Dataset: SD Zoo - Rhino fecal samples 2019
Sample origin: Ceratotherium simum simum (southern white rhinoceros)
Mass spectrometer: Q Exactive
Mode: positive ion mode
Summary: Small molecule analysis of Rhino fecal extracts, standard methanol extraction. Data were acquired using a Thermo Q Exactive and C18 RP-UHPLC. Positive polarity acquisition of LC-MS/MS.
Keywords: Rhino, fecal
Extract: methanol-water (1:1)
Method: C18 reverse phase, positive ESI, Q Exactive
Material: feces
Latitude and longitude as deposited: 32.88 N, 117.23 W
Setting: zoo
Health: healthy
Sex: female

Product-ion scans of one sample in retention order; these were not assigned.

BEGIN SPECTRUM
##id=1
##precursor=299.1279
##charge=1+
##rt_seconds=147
Peak m/z  Height
123.0440  100
299.1257  73
175.0754  48
149.0598  27
137.0598  18
163.0753  11
281.1187  9
107.0495  6
55.0087  4
END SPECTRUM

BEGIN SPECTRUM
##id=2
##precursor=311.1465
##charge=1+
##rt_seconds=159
Peak m/z  Height
311.1463  100
84.0808  10
231.0535  8
208.9327  7
142.0863  7
178.1683  6
211.1590  6
52.0619  5
END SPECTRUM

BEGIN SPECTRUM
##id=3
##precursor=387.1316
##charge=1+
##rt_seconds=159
Peak m/z  Height
231.0541  100
387.1332  26
213.0442  25
249.0640  22
65.9964  4
END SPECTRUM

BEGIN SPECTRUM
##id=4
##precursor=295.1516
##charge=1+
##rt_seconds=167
Peak m/z  Height
295.1513  100
278.1740  20
84.0809  10
155.1186  8
END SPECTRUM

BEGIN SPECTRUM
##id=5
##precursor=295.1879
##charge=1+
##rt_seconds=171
Peak m/z  Height
295.1881  100
252.1956  10
277.1428  4
201.9781  3
82.0292  3
55.0811  3
END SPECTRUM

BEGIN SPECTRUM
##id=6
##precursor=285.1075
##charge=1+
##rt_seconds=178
Peak m/z  Height
285.1059  100
267.0997  22
225.0912  19
107.0492  12
62.9820  10
249.0900  7
221.0948  6
276.1957  5
145.0651  5
90.9957  4
65.8918  3
70.9836  3
END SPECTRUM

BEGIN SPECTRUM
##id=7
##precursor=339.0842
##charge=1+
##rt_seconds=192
Peak m/z  Height
339.0833  100
270.1772  12
END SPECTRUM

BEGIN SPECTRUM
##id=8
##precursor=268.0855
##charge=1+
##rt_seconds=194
Peak m/z  Height
245.0696  100
227.0592  54
263.0801  51
107.0493  7
171.0329  6
209.0482  6
246.0729  5
189.0439  5
228.0621  4
249.0909  4
END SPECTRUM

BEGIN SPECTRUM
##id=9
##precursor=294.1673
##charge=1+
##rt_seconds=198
Peak m/z  Height
294.1673  100
249.0904  12
141.0199  5
107.0849  5
60.9514  4
END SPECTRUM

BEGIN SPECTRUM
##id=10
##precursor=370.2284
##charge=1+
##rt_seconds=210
Peak m/z  Height
370.2272  100
368.3376  15
177.1020  13
331.9908  13
83.1198  13
84.0807  12
60.0533  10
END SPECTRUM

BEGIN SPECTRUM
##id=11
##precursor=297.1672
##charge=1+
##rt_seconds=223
Peak m/z  Height
297.1674  100
275.0585  15
149.0580  8
107.0494  7
239.1642  6
192.8270  6
123.0436  5
94.9540  5
END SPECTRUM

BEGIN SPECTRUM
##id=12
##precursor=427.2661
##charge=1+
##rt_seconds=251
Peak m/z  Height
427.2651  100
118.0860  13
78.8965  4
END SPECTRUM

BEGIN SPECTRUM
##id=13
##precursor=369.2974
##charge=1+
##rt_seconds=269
Peak m/z  Height
369.2983  100
209.0791  8
91.8699  7
343.8440  6
END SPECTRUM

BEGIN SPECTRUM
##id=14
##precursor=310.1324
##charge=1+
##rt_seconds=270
Peak m/z  Height
287.1164  100
305.1272  87
269.1054  46
251.0956  7
231.0899  6
213.0796  6
306.1306  6
239.0951  6
288.1209  6
257.1052  5
81.0700  4
273.1846  4
95.0852  3
291.1932  3
270.1091  3
END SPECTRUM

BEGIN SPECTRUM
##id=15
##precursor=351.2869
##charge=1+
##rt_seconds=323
Peak m/z  Height
351.2870  100
293.1352  10
127.8530  7
90.9765  7
97.9223  6
125.1546  5
END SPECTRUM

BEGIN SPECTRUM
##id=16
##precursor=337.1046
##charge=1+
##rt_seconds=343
Peak m/z  Height
337.1041  100
64.9777  6
92.0692  5
216.7758  5
188.7826  5
90.1183  4
68.0673  4
59.0690  4
END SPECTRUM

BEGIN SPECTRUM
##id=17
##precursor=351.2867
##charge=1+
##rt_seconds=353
Peak m/z  Height
351.2871  100
293.1369  8
144.8764  7
185.8206  7
67.0525  7
203.0692  6
59.0392  6
END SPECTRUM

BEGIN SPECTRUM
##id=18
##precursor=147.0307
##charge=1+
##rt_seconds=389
Peak m/z  Height
124.0149  100
123.9642  14
142.0255  11
122.0193  6
147.0308  4
97.0076  4
END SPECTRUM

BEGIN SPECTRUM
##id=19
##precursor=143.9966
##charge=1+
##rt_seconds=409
Peak m/z  Height
79.0180  100
88.0231  52
121.9661  47
122.0192  43
84.9598  34
70.0128  15
62.9294  8
56.9653  6
102.9702  6
103.9553  5
120.9649  4
97.0284  4
97.0073  3
END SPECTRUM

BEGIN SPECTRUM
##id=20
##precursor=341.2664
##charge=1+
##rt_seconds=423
Peak m/z  Height
341.2664  100
95.0857  9
64.9779  8
209.0790  8
123.0417  7
335.0205  7
55.9382  5
END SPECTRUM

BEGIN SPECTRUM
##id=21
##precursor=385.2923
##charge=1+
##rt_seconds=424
Peak m/z  Height
385.2927  100
123.0416  11
137.0572  8
155.1974  6
END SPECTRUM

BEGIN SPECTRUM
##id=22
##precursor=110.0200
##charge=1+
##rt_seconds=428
Peak m/z  Height
87.0042  100
96.0094  10
77.9988  9
88.0043  7
67.0546  6
72.9374  4
81.0703  4
97.0096  3
END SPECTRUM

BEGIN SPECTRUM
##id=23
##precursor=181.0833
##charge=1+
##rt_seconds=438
Peak m/z  Height
116.9719  100
139.9878  26
98.9612  11
56.9652  9
123.0804  8
140.0679  8
123.0418  7
57.9353  5
181.0844  4
84.9498  3
END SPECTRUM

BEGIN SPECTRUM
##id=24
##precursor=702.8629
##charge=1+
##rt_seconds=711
Peak m/z  Height
226.9514  100
158.9641  54
90.9767  46
362.9264  13
261.3209  5
84.8845  4
END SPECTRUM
